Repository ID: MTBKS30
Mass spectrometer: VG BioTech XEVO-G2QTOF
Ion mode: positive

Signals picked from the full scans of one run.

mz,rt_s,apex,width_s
551.224,379,3.2e2,2
123.076,379,1.3e2,3
90.501,379,1.2e2,4
435.254,379,1.6e2,2
154.989,379,1.6e2,1
600.286,379,2.1e2,1
128.952,379,2.0e2,5
167.141,379,1.2e2,1
182.989,379,1.4e2,2
149.929,379,1.3e2,3
111.520,380,2.1e2,2
509.184,380,1.4e2,3
147.928,380,1.2e2,6
295.223,380,2.0e2,2
157.999,381,1.2e2,1
567.232,381,1.4e2,2
527.242,381,2.0e2,1
139.988,381,2.0e2,4
506.320,381,1.3e2,2
109.103,381,1.2e2,2
186.981,381,1.2e2,2
197.157,381,2.0e2,2
163.038,381,1.4e2,3
110.023,382,1.4e2,3
113.017,382,1.3e2,2
184.988,382,2.1e2,4
186.958,382,2.0e2,3
91.504,382,1.2e2,3
223.986,382,1.9e2,3
130.049,382,1.3e2,2
471.276,382,1.1e2,1
186.963,382,1.1e2,1
141.983,382,1.1e2,2
111.522,383,2.6e2,3
534.343,383,2.3e2,1
169.982,383,1.6e2,2
125.095,383,1.2e2,2
155.104,383,1.6e2,3
452.260,383,1.2e2,1
613.307,383,1.8e2,1
155.111,383,1.4e2,2
283.169,383,1.9e2,1
109.100,383,1.4e2,3
149.932,383,1.2e2,5
469.260,383,3.0e2,3
169.974,383,2.8e2,2
532.313,383,2.3e2,1
153.131,383,1.7e2,2
283.165,384,2.1e2,3
525.219,384,1.3e2,3
525.235,384,2.5e2,1
470.257,384,1.1e2,1
451.254,384,2.8e2,1
130.963,384,1.5e2,2
433.242,384,2.7e2,3
91.502,384,1.5e2,1
451.242,385,3.6e2,1
515.192,385,1.6e2,2
532.338,385,1.5e2,2
158.000,385,1.6e2,3
130.966,385,2.5e2,2
223.986,386,1.3e2,2
112.518,386,1.2e2,5
295.232,386,2.0e2,2
90.505,386,2.4e2,5
169.085,386,2.2e2,4
135.117,386,1.4e2,1
171.991,386,1.4e2,5
147.930,386,1.5e2,5
111.519,387,1.8e2,2
295.224,387,1.5e2,3
515.209,387,2.0e2,1
156.993,387,1.4e2,4
253.179,387,1.3e2,3
188.956,388,1.5e2,4
246.153,389,2.1e2,3
267.173,389,1.7e2,2
293.211,389,1.4e2,3
182.987,389,1.7e2,3
169.974,390,2.5e2,3
90.505,390,2.0e2,4
246.156,390,2.1e2,2
158.003,390,1.6e2,6
293.185,390,1.3e2,2
527.243,390,1.5e2,2
182.964,390,1.3e2,1
455.278,391,2.3e2,4
609.214,391,1.7e2,2
142.121,391,1.6e2,6
186.980,391,1.5e2,4
149.133,391,1.4e2,2
295.228,391,2.3e2,2
148.062,391,1.8e2,2
535.234,391,2.9e2,2
125.096,391,2.6e2,2
437.271,391,1.7e2,2
553.243,391,1.2e2,3
156.988,391,1.2e2,2
141.984,391,1.1e2,6
148.057,391,1.1e2,2
534.347,391,1.9e2,3
171.995,392,1.5e2,2
172.101,392,1.2e2,3
454.265,392,3.5e2,3
147.930,392,1.5e2,1
141.982,392,1.5e2,2
223.988,392,1.3e2,5
197.153,392,1.3e2,5
516.333,392,2.6e2,3
190.956,392,1.5e2,3
128.953,392,1.5e2,4
113.018,392,1.2e2,4
435.257,393,3.4e2,1
488.300,393,2.7e2,3
128.948,393,1.6e2,4
130.006,393,1.3e2,2
185.151,393,1.2e2,2
154.990,393,1.4e2,2
509.224,393,1.3e2,1
142.118,393,1.7e2,2
110.019,394,3.0e2,7
283.163,394,2.9e2,2
186.954,394,2.2e2,1
156.989,394,1.4e2,2
517.330,394,1.3e2,3
516.324,394,1.9e2,1
223.169,394,1.7e2,1
435.249,394,1.5e2,1
142.124,394,1.4e2,2
90.504,394,2.6e2,3
471.263,394,1.6e2,2
185.151,394,1.6e2,2
147.932,394,1.4e2,2
169.086,394,1.3e2,2
171.990,394,1.9e2,2
283.167,395,3.0e2,1
153.125,395,1.7e2,1
158.001,395,1.4e2,3
90.509,395,1.2e2,8
139.987,395,2.9e2,1
169.978,395,2.5e2,6
158.006,395,2.0e2,1
130.965,395,1.9e2,4
157.124,395,1.3e2,1
141.980,395,1.3e2,2
471.269,395,1.2e2,2
184.986,396,2.8e2,5
128.108,396,1.1e2,1
163.039,396,2.0e2,5
139.114,396,1.3e2,1
171.993,396,1.3e2,2
365.139,396,1.5e2,1
454.270,397,1.2e2,2
111.521,397,2.9e2,2
130.966,397,2.2e2,4
293.212,397,1.3e2,4
223.165,398,1.7e2,3
197.152,398,1.4e2,1
295.225,398,1.9e2,2
139.111,398,1.5e2,1
113.017,398,2.1e2,5
154.990,398,1.5e2,4
253.184,398,1.4e2,1
131.533,398,1.3e2,5
130.049,398,1.3e2,3
167.145,398,1.2e2,3
90.506,398,2.1e2,3
112.519,398,1.7e2,5
110.018,400,3.1e2,3
186.981,400,1.9e2,5
169.082,400,2.6e2,3
89.504,400,1.3e2,2
199.175,400,1.3e2,2
169.975,400,2.5e2,3
158.002,400,1.6e2,3
149.931,400,1.3e2,3
190.959,400,1.2e2,5
163.042,401,1.8e2,2
147.930,401,1.5e2,2
141.984,401,1.3e2,1
169.091,401,1.8e2,2
533.217,401,2.6e2,1
169.978,401,2.0e2,1
90.503,402,2.1e2,2
128.949,402,2.8e2,3
199.169,402,2.1e2,1
184.982,402,1.9e2,2
423.284,402,1.8e2,1
158.002,402,1.6e2,2
102.033,402,1.3e2,2
293.214,402,1.7e2,2
186.983,402,1.3e2,2
689.355,403,1.5e2,3
190.954,403,1.6e2,3
487.272,403,1.5e2,2
153.128,403,1.6e2,2
749.370,403,1.5e2,2
169.974,403,1.7e2,2
183.138,403,1.6e2,1
91.501,403,1.2e2,2
185.153,404,1.3e2,1
197.155,404,1.2e2,1
535.229,404,1.1e2,2
169.087,404,1.7e2,7
293.209,404,1.6e2,2
154.990,404,1.4e2,2
90.505,404,2.2e2,3
163.035,404,2.4e2,4
130.967,404,1.6e2,2
517.224,404,1.6e2,2
153.125,404,1.2e2,2
156.989,404,1.3e2,5
186.954,405,1.8e2,2
113.017,405,1.4e2,4
211.166,405,1.4e2,1
293.215,405,1.7e2,2
130.048,405,1.3e2,2
283.169,406,2.7e2,2
153.130,406,2.0e2,2
140.993,406,1.6e2,3
141.982,406,1.4e2,2
112.519,406,1.3e2,2
89.506,406,1.2e2,3
111.523,406,2.0e2,1
169.082,406,1.5e2,3
147.929,406,1.4e2,1
467.244,407,2.4e2,2
131.533,407,1.6e2,5
169.977,407,2.3e2,7
431.222,407,1.5e2,3
223.986,407,1.2e2,1
467.234,407,2.8e2,1
139.984,407,1.4e2,3
110.021,407,2.0e2,2
130.971,407,1.6e2,1
186.955,407,1.2e2,3
158.004,407,1.3e2,2
102.032,407,1.2e2,3
188.956,407,1.1e2,3
467.249,408,2.9e2,1
112.515,408,1.4e2,2
186.958,408,1.8e2,1
269.184,408,1.5e2,2
453.259,408,2.9e2,4
451.244,408,2.5e2,3
223.985,408,1.6e2,3
158.000,408,1.5e2,4
199.989,408,1.2e2,1
469.252,409,3.1e2,2
269.196,409,1.9e2,4
171.142,409,1.3e2,5
141.984,409,1.2e2,5
437.266,409,3.1e2,3
295.236,409,1.2e2,3
455.277,409,1.8e2,3
488.303,409,1.8e2,2
155.106,409,1.6e2,2
128.953,409,1.6e2,5
267.179,411,3.6e2,3
453.274,411,1.6e2,5
130.964,411,1.6e2,5
506.318,411,1.5e2,4
102.035,411,1.2e2,2
228.195,411,3.4e2,6
530.300,411,2.2e2,3
149.929,411,1.5e2,6
159.967,411,1.2e2,4
530.316,413,3.2e2,8
266.166,413,2.5e2,8
514.732,413,2.2e2,4
173.099,413,2.1e2,8
939.511,413,1.4e2,5
509.255,415,2.7e2,4
497.718,415,1.9e2,5
516.742,415,1.2e2,5
518.320,415,1.1e2,7
211.167,416,1.6e2,13
274.624,416,1.4e2,8
281.157,417,1.6e2,8
571.339,417,1.2e2,6
163.038,417,1.2e2,10
130.965,419,1.7e2,4
186.976,419,1.5e2,3
223.062,419,1.8e2,1
128.948,419,1.7e2,6
190.958,419,1.4e2,1
158.156,420,2.2e2,2
102.034,420,1.6e2,5
156.989,420,1.4e2,4
188.955,420,1.4e2,3
525.233,420,3.5e2,1
267.179,420,2.8e2,2
509.233,420,2.4e2,2
423.295,420,1.8e2,1
163.042,420,1.6e2,3
89.505,420,1.1e2,3
459.305,420,1.4e2,2
435.258,420,2.4e2,1
279.090,420,1.8e2,2
147.929,420,1.6e2,7
123.082,420,1.3e2,2
471.280,421,1.9e2,3
223.066,421,1.7e2,1
405.278,421,1.6e2,3
195.994,421,1.5e2,11
186.956,421,1.4e2,8
139.988,421,3.3e2,2
111.521,421,3.0e2,3
110.020,421,3.0e2,2
435.241,421,1.8e2,3
441.314,421,1.5e2,2
301.189,421,1.2e2,1
488.301,421,3.3e2,3
90.509,421,1.8e2,2
516.333,421,3.5e2,4
169.088,421,3.2e2,3
324.212,421,1.5e2,2
183.139,421,1.4e2,3
130.008,421,1.2e2,2
165.982,422,1.3e2,4
324.219,422,2.0e2,2
110.023,422,1.8e2,3
199.168,422,1.3e2,1
267.177,422,2.8e2,2
417.238,422,2.2e2,4
532.315,422,1.3e2,2
171.992,422,1.2e2,3
488.292,422,2.0e2,2
517.329,422,1.4e2,1
253.215,422,1.3e2,2
451.254,423,1.5e2,2
185.154,423,1.2e2,1
509.233,423,2.0e2,1
169.979,423,1.5e2,2
214.090,423,3.0e2,2
223.988,423,1.2e2,2
112.515,424,1.3e2,1
112.520,424,1.7e2,3
214.094,425,2.1e2,3
169.090,425,1.8e2,3
251.194,425,1.2e2,1
131.533,425,1.2e2,3
163.039,425,1.9e2,4
140.997,425,1.7e2,6
128.951,425,1.6e2,4
190.957,425,1.5e2,2
141.986,425,1.5e2,2
142.127,425,1.3e2,2
469.261,426,1.7e2,5
153.126,426,1.6e2,1
186.981,426,1.7e2,6
255.158,426,1.4e2,1
224.161,426,1.3e2,3
139.990,427,1.6e2,3
295.223,427,1.3e2,2
141.957,427,1.3e2,5
251.204,427,1.2e2,3
253.215,427,1.9e2,4
184.988,429,3.5e2,4
111.522,429,2.2e2,1
113.015,429,2.6e2,2
169.978,429,2.1e2,6
142.123,429,1.9e2,6
130.047,429,1.8e2,3
153.127,429,1.8e2,2
141.985,429,1.8e2,3
190.959,429,1.2e2,4
171.103,429,3.1e2,3
301.179,429,2.0e2,2
533.336,429,1.1e2,3
139.986,430,2.1e2,2
453.274,430,2.1e2,3
284.172,430,1.7e2,2
185.155,430,1.4e2,5
532.338,430,1.3e2,1
140.993,430,1.3e2,3
90.505,430,3.2e2,3
527.237,430,2.1e2,1
506.309,430,3.2e2,3
534.347,430,2.9e2,2
471.272,430,2.5e2,3
171.148,430,1.7e2,4
113.018,430,1.6e2,5
111.521,431,2.7e2,7
149.931,431,1.5e2,2
112.520,431,1.4e2,2
165.981,431,1.1e2,6
301.174,431,3.3e2,2
283.172,431,2.9e2,2
506.315,431,2.2e2,1
534.335,431,1.8e2,4
148.057,431,1.3e2,10
435.255,431,2.8e2,3
142.120,431,2.0e2,1
190.957,431,1.8e2,2
102.034,431,1.2e2,4
435.245,431,2.8e2,2
147.930,431,1.7e2,3
167.141,431,1.4e2,3
241.184,431,1.2e2,2
